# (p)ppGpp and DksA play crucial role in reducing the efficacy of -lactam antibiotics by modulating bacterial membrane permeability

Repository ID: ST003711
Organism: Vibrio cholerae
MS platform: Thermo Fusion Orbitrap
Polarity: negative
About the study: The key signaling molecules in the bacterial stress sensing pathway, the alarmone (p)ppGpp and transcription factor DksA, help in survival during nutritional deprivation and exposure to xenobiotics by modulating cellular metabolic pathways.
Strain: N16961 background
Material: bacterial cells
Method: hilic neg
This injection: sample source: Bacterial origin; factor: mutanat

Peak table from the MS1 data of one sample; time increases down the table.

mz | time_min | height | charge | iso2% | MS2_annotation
879.0453 | 7.60 | 1.3e6 | 1 | 6 |
821.0034 | 7.60 | 1.2e6 | 1 | - |
985.0100 | 7.60 | 8.2e5 | 1 | 6 |
961.0486 | 7.60 | 7.3e5 | 1 | 6 |
768.0212 | 7.60 | 4.4e5 | - | - |
809.0229 | 7.60 | 4.3e5 | 1 | - |
891.0262 | 7.60 | 4.1e5 | 1 | - |
850.0246 | 7.60 | 3.8e5 | 1 | - |
932.0279 | 7.60 | 3.6e5 | 2 | - |
973.0295 | 7.60 | 3.1e5 | 1 | - |
727.0195 | 7.60 | 2.9e5 | 1 | - |
920.0469 | 7.60 | 2.8e5 | 1 | - |
862.0050 | 7.60 | 2.7e5 | 2 | - |
944.0083 | 7.60 | 2.4e5 | 1 | - |
686.0178 | 7.60 | 2.1e5 | - | - |
850.5262 | 7.60 | 1.9e5 | - | - |
891.5277 | 7.60 | 1.9e5 | - | - |
698.5003 | 7.60 | 1.7e5 | - | - |
140.5731 | 7.60 | 1.7e5 | - | - |
791.9824 | 7.60 | 1.6e5 | 1 | - |
141.0011 | 7.60 | 1.6e5 | - | - |
739.5020 | 7.60 | 1.6e5 | - | - |
768.5230 | 7.60 | 1.5e5 | - | - |
961.5507 | 7.60 | 1.5e5 | 2 | - |
821.5052 | 7.60 | 1.4e5 | - | - |
879.5474 | 7.60 | 1.4e5 | - | - |
141.0338 | 7.60 | 1.3e5 | - | - |
920.5490 | 7.60 | 1.3e5 | 2 | - |
843.0168 | 7.60 | 9.8e4 | - | - |
944.5108 | 7.60 | 9.1e4 | - | - |
955.9892 | 7.60 | 8.8e4 | - | - |
954.0410 | 7.60 | 8.5e4 | 1 | - |
947.0327 | 7.60 | 7.4e4 | 1 | - |
539.0215 | 7.60 | 6.5e4 | - | - |
895.9990 | 7.60 | 6.5e4 | - | - |
756.5422 | 7.60 | 6.3e4 | - | - |
784.0300 | 7.60 | 6.2e4 | - | - |
615.9955 | 7.63 | 3.0e5 | 1 | - |
575.9971 | 7.63 | 2.2e5 | - | - |
903.5082 | 7.63 | 1.8e5 | 2 | - |
657.4984 | 7.63 | 1.4e5 | - | - |
403.0001 | 7.66 | 1.3e6 | 1 | 5 |
485.0032 | 7.66 | 1.2e6 | 1 | 5 |
567.0064 | 7.66 | 1.2e6 | 1 | 6 |
649.0096 | 7.66 | 9.0e5 | 1 | - |
410.9875 | 7.66 | 7.5e5 | - | - |
731.0128 | 7.66 | 5.7e5 | 1 | 7 |
813.0162 | 7.66 | 2.1e5 | - | - |
918.9802 | 7.66 | 1.4e5 | - | - |
746.9874 | 7.66 | 1.3e5 | - | - |
836.9772 | 7.66 | 1.3e5 | - | - |
895.0192 | 7.66 | 1.2e5 | - | - |
470.9876 | 7.66 | 1.0e5 | - | - |
787.9890 | 7.66 | 9.4e4 | - | - |
828.9904 | 7.66 | 9.1e4 | - | - |
634.9943 | 7.66 | 8.6e4 | - | - |
776.0079 | 7.66 | 8.0e4 | - | - |
705.9859 | 7.66 | 8.0e4 | - | - |
817.0095 | 7.66 | 6.5e4 | - | - |
263.0127 | 7.69 | 2.0e6 | - | - |
320.9971 | 7.69 | 1.0e6 | 1 | - |
99.0062 | 7.69 | 7.3e5 | - | - |
181.0094 | 7.69 | 6.9e5 | - | - |
116.9723 | 7.69 | 4.6e5 | - | - |
360.9897 | 7.69 | 2.7e5 | 1 | - |
442.9928 | 7.69 | 2.4e5 | - | - |
672.9712 | 7.69 | 2.2e5 | 1 | - |
238.9940 | 7.69 | 2.1e5 | - | - |
590.9677 | 7.69 | 1.9e5 | 1 | - |
508.9645 | 7.69 | 1.7e5 | - | - |
754.9743 | 7.69 | 1.5e5 | - | - |
278.9866 | 7.69 | 1.4e5 | - | - |
552.9907 | 7.69 | 1.2e5 | - | - |
524.9959 | 7.69 | 1.2e5 | - | - |
388.9845 | 7.69 | 1.2e5 | - | - |
306.9816 | 7.69 | 7.9e4 | - | - |
532.9834 | 7.69 | 7.1e4 | - | - |
246.9813 | 7.72 | 3.3e5 | - | - |
328.9844 | 7.72 | 2.4e5 | - | - |
426.9615 | 7.72 | 7.5e4 | - | - |
450.9801 | 7.72 | 7.1e4 | - | - |
368.9769 | 7.72 | 6.3e4 | - | - |
344.9584 | 7.72 | 6.2e4 | 1 | - |
134.0471 | 7.81 | 8.3e4 | - | - | C5H4N5-
262.9553 | 7.84 | 7.9e4 | 1 | - |
145.0981 | 8.51 | 5.2e5 | 1 | - |
96.9696 | 8.57 | 2.0e5 | - | - | H2O4P-
173.1043 | 8.60 | 4.6e5 | 1 | - | C6H14N4O2 [M-H]-
131.0824 | 8.60 | 7.6e4 | - | - |
255.1076 | 8.60 | 6.1e4 | 1 | - |
122.0246 | 9.28 | 6.2e4 | - | - |
121.0293 | 10.31 | 6.3e4 | - | - |
122.0246 | 11.08 | 6.2e4 | - | - |
122.0246 | 14.17 | 6.6e4 | - | - |
217.0031 | 16.38 | 1.3e5 | - | - |
122.0246 | 16.50 | 6.7e4 | - | - |
201.0255 | 16.91 | 6.2e4 | - | - |
122.0246 | 18.92 | 6.7e4 | - | - |
111.0198 | 19.06 | 8.6e4 | - | - |
297.1531 | 19.39 | 2.9e5 | 1 | 6 | C16H25O3S-
311.1688 | 19.42 | 9.0e5 | 1 | 4 | C17H27O3S-
325.1845 | 19.45 | 7.4e5 | 1 | 5 |
279.2331 | 19.45 | 1.0e5 | 1 | - |
255.2331 | 19.48 | 9.9e5 | 1 | 1 | C16H31O2-
281.2488 | 19.48 | 1.9e5 | 1 | - |
339.2001 | 19.48 | 1.6e5 | 1 | - |
283.2644 | 19.53 | 9.9e5 | 1 | 2 |
227.0049 | 19.53 | 1.1e5 | - | - |
166.9836 | 19.56 | 1.5e5 | - | - |
155.0016 | 19.65 | 1.5e5 | - | - |
116.9723 | 20.01 | 6.1e4 | - | - |
121.0293 | 20.27 | 6.8e4 | - | - |
116.9723 | 20.42 | 6.4e4 | - | - |
132.9463 | 20.45 | 1.4e5 | - | - |
